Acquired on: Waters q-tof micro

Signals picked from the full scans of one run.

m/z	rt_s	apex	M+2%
790.558	465	2.3e3	-
980.762	465	1.7e3	-
940.817	465	3.4e3	-
905.721	465	2.4e3	-
953.758	465	1.0e4	-
893.699	465	7.4e3	-
914.797	466	5.5e3	-
969.731	466	5.3e3	-
884.768	466	4.1e3	-
989.826	466	3.6e3	-
996.850	466	2.2e3	-
895.702	466	2.1e3	-
890.747	466	1.4e3	-
889.729	466	2.0e3	-
836.739	466	1.5e3	-
943.713	467	7.7e3	-
963.813	467	7.6e3	-
879.750	467	2.2e3	-
858.754	467	1.7e3	-
708.507	467	1.5e3	-
917.695	467	3.6e3	-
937.796	467	3.6e3	-
943.812	467	1.8e3	38
901.726	467	6.0e3	-
942.824	467	3.7e3	45
968.835	467	1.4e3	-
911.784	468	1.4e3	-
979.769	468	2.0e3	-
931.775	468	2.0e3	-
975.816	468	3.4e3	-
721.582	468	3.1e3	-
783.726	468	2.7e3	-
371.363	468	2.6e3	-
967.823	468	1.5e3	-
1001.839	468	1.4e3	-
995.743	468	1.4e3	-
716.632	468	6.1e3	-
737.555	468	2.1e3	-
757.663	468	1.4e3	-
980.782	469	1.6e3	-
731.651	469	1.4e3	-
711.545	469	3.2e3	-
453.428	469	1.7e3	-
695.573	469	6.8e3	12
690.617	469	5.8e3	-
371.358	469	2.0e3	-
969.727	469	1.9e3	-
962.823	469	1.4e3	-
718.645	469	1.3e3	-
1036.865	469	6.5e3	29
865.726	469	3.8e3	-
876.784	469	1.9e3	-
941.813	469	1.7e3	-
810.745	469	1.7e3	-
839.709	470	5.8e3	-
848.753	470	2.2e3	-
813.691	470	4.4e3	-
954.746	470	1.4e3	-
855.682	470	4.6e3	-
977.823	470	2.4e3	-
1060.865	470	2.2e3	-
955.773	471	7.5e3	-
971.745	471	6.6e3	-
829.669	471	3.2e3	26
978.824	471	2.5e3	-
1063.896	471	1.7e3	-
850.774	471	1.4e3	-
808.738	471	1.0e4	-
814.697	471	2.5e3	-
891.739	471	2.0e3	-
830.659	471	1.5e3	-
976.820	471	2.9e3	-
992.847	471	2.7e3	-
1013.854	471	2.3e3	-
972.743	471	4.6e3	-
881.698	471	3.4e3	-
957.765	471	2.3e3	-
1062.880	471	2.0e3	-
782.723	471	5.7e3	-
810.748	471	2.4e3	-
907.715	471	2.0e3	-
979.849	471	1.7e3	-
1033.837	471	1.4e3	-
860.769	472	9.3e3	-
956.779	472	5.1e3	-
888.788	472	3.8e3	-
991.845	472	3.5e3	-
880.769	472	1.8e3	-
841.687	472	1.3e3	-
1006.815	472	3.6e3	32
852.717	472	2.7e3	-
1032.836	472	2.5e3	-
803.646	472	1.5e3	-
742.647	472	2.4e3	-
882.700	472	2.1e3	-
852.701	472	2.0e3	-
952.825	472	1.0e4	-
977.835	472	4.9e3	-
948.734	473	2.7e3	-
998.754	473	1.5e3	-
